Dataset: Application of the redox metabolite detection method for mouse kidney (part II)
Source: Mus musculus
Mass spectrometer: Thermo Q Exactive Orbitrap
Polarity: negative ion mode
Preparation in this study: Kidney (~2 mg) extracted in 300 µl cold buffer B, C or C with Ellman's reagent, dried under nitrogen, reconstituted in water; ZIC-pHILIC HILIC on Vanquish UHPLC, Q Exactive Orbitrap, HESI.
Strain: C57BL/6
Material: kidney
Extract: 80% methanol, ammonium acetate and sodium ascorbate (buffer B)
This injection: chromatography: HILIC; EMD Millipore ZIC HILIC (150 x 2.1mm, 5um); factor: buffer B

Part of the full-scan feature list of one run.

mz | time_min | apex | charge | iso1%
127.004 | 6.19 | 9.9e5 | 1 | 7
143.108 | 6.19 | 9.7e5 | - | -
203.083 | 6.22 | 1.4e6 | 1 | 12
124.991 | 6.22 | 1.3e6 | - | -
159.030 | 6.22 | 6.9e5 | - | -
186.017 | 6.22 | 5.5e5 | - | -
379.052 | 6.24 | 1.6e6 | 1 | 15
375.057 | 6.24 | 9.1e5 | 1 | 15
187.025 | 6.24 | 4.0e7 | 1 | 8
154.999 | 6.24 | 3.2e6 | 1 | 7
169.014 | 6.24 | 1.3e6 | 1 | 9
94.981 | 6.27 | 8.5e6 | - | -
89.024 | 6.27 | 1.6e6 | - | -
189.040 | 6.34 | 5.2e5 | - | -
94.981 | 6.39 | 8.4e6 | - | -
143.108 | 6.39 | 1.0e6 | - | -
75.009 | 6.42 | 1.0e6 | - | -
254.015 | 6.46 | 8.5e5 | - | -
143.108 | 6.47 | 8.6e5 | - | -
129.019 | 6.49 | 1.4e6 | - | -
185.022 | 6.52 | 3.2e6 | 1 | 5
95.980 | 6.52 | 4.6e5 | - | -
135.971 | 6.59 | 5.8e5 | - | -
75.009 | 6.62 | 2.3e6 | 1 | 3
191.020 | 6.62 | 1.3e6 | 1 | 7
91.022 | 6.64 | 6.9e5 | - | -
259.130 | 6.69 | 5.4e5 | - | -
243.062 | 6.69 | 5.3e5 | 1 | 10
163.061 | 6.72 | 1.5e6 | - | -
100.986 | 6.72 | 1.1e6 | - | -
143.108 | 6.72 | 9.6e5 | - | -
173.008 | 6.72 | 5.0e5 | - | -
76.970 | 6.74 | 6.1e5 | - | -
152.029 | 6.77 | 9.4e5 | 1 | 9
151.026 | 6.82 | 1.7e7 | - | -
94.981 | 6.84 | 7.8e6 | - | -
116.072 | 6.84 | 5.9e5 | - | -
152.996 | 6.94 | 3.2e6 | - | -
94.981 | 6.97 | 8.4e6 | - | -
100.986 | 6.97 | 1.0e6 | - | -
135.971 | 6.97 | 5.2e5 | - | -
105.019 | 7.07 | 6.6e6 | - | -
116.072 | 7.09 | 2.2e6 | 1 | 6
172.958 | 7.09 | 1.1e6 | - | -
392.073 | 7.17 | 5.3e5 | - | -
100.986 | 7.19 | 9.7e5 | - | -
391.572 | 7.21 | 1.6e6 | 1 | 7
94.981 | 7.22 | 7.9e6 | - | -
282.084 | 7.22 | 7.2e5 | 1 | 11
784.155 | 7.24 | 1.2e6 | 1 | 32
304.981 | 7.27 | 1.1e6 | - | -
208.993 | 7.27 | 9.9e5 | - | -
105.019 | 7.29 | 2.1e7 | 1 | 3
219.032 | 7.29 | 2.1e6 | 1 | 7
218.035 | 7.29 | 5.3e5 | - | -
114.056 | 7.34 | 9.4e5 | 1 | 6
106.023 | 7.34 | 7.2e5 | - | -
76.970 | 7.34 | 5.8e5 | - | -
330.047 | 7.39 | 6.1e5 | - | -
114.056 | 7.41 | 1.1e6 | - | -
151.061 | 7.46 | 6.0e5 | 1 | 6
180.067 | 7.49 | 1.5e6 | 1 | 11
190.094 | 7.51 | 4.7e5 | - | -
94.981 | 7.61 | 7.1e6 | - | -
88.004 | 7.61 | 5.6e5 | - | -
208.935 | 7.71 | 1.1e6 | - | -
256.059 | 7.71 | 7.6e5 | 1 | 10
210.932 | 7.71 | 4.8e5 | - | -
173.009 | 7.74 | 3.0e6 | - | -
96.970 | 7.74 | 2.0e6 | - | -
226.996 | 7.74 | 7.7e5 | 1 | 7
145.014 | 7.74 | 7.7e5 | 1 | 6
167.021 | 7.79 | 5.8e6 | 1 | 5
201.052 | 7.81 | 4.9e5 | - | -
303.058 | 7.83 | 1.4e6 | 1 | 9
136.033 | 7.84 | 5.6e6 | - | -
143.108 | 7.84 | 1.0e6 | - | -
163.025 | 7.84 | 7.1e5 | - | -
135.024 | 7.84 | 4.8e5 | - | -
94.981 | 7.89 | 7.3e6 | - | -
101.024 | 7.89 | 1.2e6 | - | -
192.988 | 7.89 | 8.3e5 | - | -
117.019 | 7.91 | 5.5e5 | - | -
96.970 | 7.93 | 3.7e6 | - | -
222.098 | 7.93 | 1.9e6 | 1 | 9
98.967 | 7.93 | 1.3e6 | - | -
196.075 | 7.93 | 7.1e5 | - | -
239.004 | 7.93 | 6.3e5 | - | -
146.082 | 7.93 | 5.7e5 | - | -
403.556 | 7.93 | 4.6e5 | 2 | 27
136.033 | 7.96 | 1.1e7 | - | -
135.024 | 7.96 | 1.8e6 | - | -
135.035 | 7.96 | 1.6e6 | - | -
296.135 | 7.98 | 8.1e5 | 1 | 12
135.023 | 7.98 | 7.0e5 | - | -
173.093 | 8.01 | 4.6e5 | - | -
135.030 | 8.03 | 2.8e8 | - | -
271.067 | 8.03 | 3.5e6 | 1 | 11
117.019 | 8.03 | 8.0e5 | - | -
383.115 | 8.03 | 5.7e5 | - | -
279.053 | 8.05 | 3.8e7 | 1 | 9
278.057 | 8.06 | 9.5e6 | - | -
313.023 | 8.06 | 2.0e6 | - | -
75.009 | 8.06 | 1.5e6 | - | -
157.012 | 8.06 | 7.9e5 | - | -
293.049 | 8.08 | 4.1e6 | 1 | 10
137.034 | 8.08 | 3.1e6 | - | -
135.035 | 8.11 | 1.7e6 | - | -
135.037 | 8.11 | 6.0e5 | - | -
245.043 | 8.16 | 1.3e6 | 1 | 7
115.076 | 8.16 | 6.5e5 | - | -
94.981 | 8.18 | 7.5e6 | - | -
325.095 | 8.20 | 1.1e7 | 1 | 10
324.099 | 8.20 | 2.5e6 | - | -
572.081 | 8.22 | 9.2e5 | 1 | 19
285.536 | 8.23 | 5.0e5 | 2 | 20
339.091 | 8.23 | 4.5e5 | 1 | 15
217.048 | 8.25 | 8.8e6 | - | -
94.981 | 8.25 | 7.5e6 | - | -
219.046 | 8.25 | 2.7e6 | 1 | 7
317.109 | 8.28 | 3.3e6 | 1 | 12
91.022 | 8.28 | 7.8e5 | - | -
121.030 | 8.28 | 6.1e5 | - | -
129.019 | 8.28 | 5.1e5 | - | -
218.052 | 8.30 | 5.3e5 | 1 | 13
243.046 | 8.33 | 8.1e5 | - | -
163.061 | 8.35 | 5.3e5 | - | -
181.072 | 8.38 | 9.4e7 | 1 | 7
371.137 | 8.38 | 1.0e7 | 1 | 14
203.054 | 8.38 | 3.8e6 | 1 | 7
370.141 | 8.38 | 2.6e6 | - | -
285.046 | 8.38 | 8.9e5 | - | -
244.067 | 8.40 | 7.1e5 | - | -
135.971 | 8.45 | 4.6e5 | - | -
239.115 | 8.48 | 1.1e6 | 1 | 13
155.994 | 8.48 | 5.0e5 | - | -
369.121 | 8.55 | 1.6e6 | 1 | 13
368.125 | 8.55 | 4.7e5 | - | -
113.024 | 8.58 | 1.1e6 | - | -
139.985 | 8.60 | 7.6e5 | - | -
172.958 | 8.63 | 4.8e5 | - | -
89.024 | 8.65 | 2.4e6 | - | -
101.024 | 8.65 | 9.5e5 | - | -
143.108 | 8.65 | 8.7e5 | - | -
195.051 | 8.68 | 1.1e7 | 1 | 7
94.981 | 8.68 | 6.9e6 | - | -
215.033 | 8.70 | 2.5e6 | 1 | 8
298.115 | 8.70 | 2.5e6 | 1 | 11
147.030 | 8.70 | 4.9e5 | 1 | 8
118.051 | 8.73 | 2.5e6 | 1 | 5
71.014 | 8.73 | 1.7e6 | - | -
359.120 | 8.74 | 5.8e5 | - | -
165.041 | 8.75 | 3.1e6 | - | -
113.024 | 8.75 | 1.7e6 | - | -
101.024 | 8.75 | 1.1e6 | - | -
130.062 | 8.75 | 6.7e5 | - | -
143.035 | 8.75 | 6.1e5 | - | -
331.555 | 8.75 | 6.1e5 | - | -
242.052 | 8.75 | 5.8e5 | 1 | 8
664.120 | 8.77 | 1.2e6 | 1 | 24
283.030 | 8.77 | 5.7e5 | - | -
179.056 | 8.77 | 2.3e6 | 1 | 7
161.046 | 8.77 | 7.8e5 | - | -
119.035 | 8.77 | 5.2e5 | - | -
94.981 | 8.80 | 7.0e6 | - | -
154.062 | 8.80 | 5.8e6 | 1 | 6
89.024 | 8.80 | 2.6e6 | - | -
71.014 | 8.80 | 1.6e6 | 1 | 3
163.074 | 8.80 | 1.3e6 | - | -
334.126 | 8.80 | 9.0e5 | 1 | 12
367.106 | 8.82 | 5.1e6 | 1 | 13
310.126 | 8.82 | 1.4e6 | 1 | 10
366.110 | 8.82 | 1.2e6 | - | -
323.079 | 8.87 | 5.1e5 | 1 | 14
143.108 | 8.87 | 1.0e6 | - | -
94.981 | 8.90 | 6.8e6 | - | -
88.040 | 8.90 | 3.7e6 | - | -
126.003 | 8.90 | 2.1e6 | - | -
114.020 | 8.90 | 2.1e6 | - | -
304.071 | 8.90 | 1.4e6 | - | -
165.019 | 8.90 | 6.7e5 | - | -
130.051 | 8.90 | 5.0e5 | - | -
175.025 | 8.92 | 1.5e7 | 1 | 7
130.062 | 8.92 | 2.7e6 | - | -
382.551 | 8.92 | 1.6e6 | 2 | 30
254.698 | 8.92 | 1.2e6 | - | -
245.114 | 8.92 | 6.8e5 | 1 | 11
766.113 | 8.92 | 5.4e5 | 1 | 29
363.074 | 8.92 | 5.2e5 | 1 | 10
192.988 | 8.95 | 7.4e5 | - | -
171.006 | 8.97 | 4.5e7 | 1 | 4
256.095 | 8.97 | 8.9e6 | 1 | 9
197.022 | 8.97 | 7.5e6 | 1 | 6
428.110 | 8.97 | 2.6e6 | 1 | 14
387.165 | 8.97 | 2.4e6 | 1 | 12
226.049 | 8.97 | 1.3e6 | 1 | 9
242.080 | 8.97 | 1.2e6 | - | -
328.117 | 8.97 | 8.1e5 | - | -
436.159 | 8.97 | 7.7e5 | 1 | 18
241.072 | 8.97 | 6.8e5 | - | -
